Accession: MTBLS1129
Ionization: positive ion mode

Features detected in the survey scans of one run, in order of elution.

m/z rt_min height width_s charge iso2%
252.643 6.44 3.5e3 3 - -
457.203 6.45 1.4e4 3 1 -
498.230 6.45 1.4e4 4 - -
372.346 6.45 1.1e4 3 1 -
278.604 6.45 1.0e4 3 - -
308.294 6.45 9.7e3 4 - -
780.546 6.45 5.3e3 6 1 -
518.760 6.45 4.7e3 2 - -
725.550 6.45 9.1e3 3 1 -
448.337 6.45 5.7e3 4 - -
787.604 6.45 5.0e3 5 - -
531.285 6.45 4.1e3 2 - -
426.567 6.46 8.3e3 2 - -
539.278 6.46 6.2e3 2 2 -
512.314 6.46 5.0e3 2 2 -
478.276 6.46 1.9e4 3 2 -
497.249 6.46 7.1e3 3 2 -
491.305 6.46 4.8e3 3 - -
476.375 6.46 4.5e3 3 1 -
321.208 6.46 4.2e3 8 - -
271.650 6.46 3.6e3 2 - -
629.313 6.47 2.5e4 3 1 -
623.297 6.47 1.4e4 4 1 -
523.895 6.47 1.2e4 2 - -
314.643 6.47 7.7e3 5 1 -
528.363 6.47 7.4e3 3 - -
273.667 6.47 5.9e3 3 - -
955.543 6.47 5.7e3 3 1 -
272.666 6.47 2.6e4 4 2 -
541.331 6.47 2.5e4 3 2 -
257.601 6.47 8.0e3 3 - -
524.007 6.47 7.2e3 2 - -
239.636 6.47 7.1e3 3 - -
644.261 6.47 5.6e3 3 - -
331.129 6.47 5.1e3 3 - -
645.280 6.47 4.6e3 4 1 -
240.099 6.47 4.0e3 2 - -
290.639 6.47 3.6e3 4 - -
438.675 6.48 2.3e4 3 1 -
266.284 6.48 1.7e4 3 1 -
289.658 6.48 1.4e4 5 2 -
477.248 6.48 9.4e3 3 - -
474.229 6.48 8.9e3 4 - -
184.072 6.48 7.9e3 2 - -
177.956 6.48 7.1e3 8 - -
417.235 6.48 7.0e3 4 1 -
590.329 6.48 6.6e3 4 1 -
438.790 6.48 6.5e3 2 - -
284.292 6.48 6.4e3 2 - -
331.124 6.48 5.9e3 4 - -
331.624 6.48 5.4e3 4 - -
552.318 6.48 4.9e3 2 2 -
612.320 6.48 4.2e3 4 1 -
491.812 6.48 3.9e3 3 - -
510.288 6.48 3.8e3 1 - -
322.630 6.48 2.2e4 4 2 -
457.270 6.48 1.0e4 2 2 -
420.286 6.48 6.3e3 3 - -
364.262 6.48 3.9e3 3 - -
251.152 6.48 3.8e3 3 - -
451.209 6.48 3.8e3 4 - -
479.208 6.48 3.7e3 3 - -
437.191 6.48 3.6e3 11 - -
260.658 6.49 1.9e4 4 2 -
456.216 6.49 1.1e4 3 - -
277.216 6.49 4.7e3 3 - -
247.630 6.49 4.4e3 3 - -
525.301 6.50 1.9e4 5 - -
530.324 6.50 1.8e4 3 1 -
506.287 6.50 1.1e4 4 - -
428.334 6.50 6.9e3 9 - -
562.245 6.50 1.2e4 5 1 -
752.516 6.50 4.2e3 10 1 -
284.297 6.51 2.4e4 1 - -
188.920 6.51 1.6e4 2 - -
198.940 6.51 1.5e4 2 - -
101.949 6.51 1.2e4 1 - -
280.099 6.51 1.1e4 3 - -
231.908 6.51 1.0e4 8 - -
100.111 6.51 5.0e3 1 - -
81.520 6.52 2.5e4 177 - -
427.304 6.52 7.4e3 29 - -
548.370 6.52 5.5e3 3 1 -
594.352 6.52 4.7e3 3 1 -
572.371 6.52 2.0e4 3 - -
260.136 6.52 7.1e3 4 - -
305.663 6.52 4.8e3 4 2 -
457.203 6.53 4.4e3 4 - -
300.991 6.53 1.0e4 5 - -
274.653 6.53 4.5e3 2 - -
251.642 6.53 3.5e3 3 - -
510.355 6.54 2.4e4 6 1 -
363.317 6.54 6.5e3 4 - -
468.308 6.54 9.3e3 5 1 -
406.274 6.55 1.7e4 4 - -
399.175 6.55 1.2e4 3 - -
508.302 6.55 7.1e3 3 - -
371.101 6.55 4.2e3 3 1 -
411.094 6.56 1.8e4 3 1 21
621.297 6.56 1.2e4 7 1 -
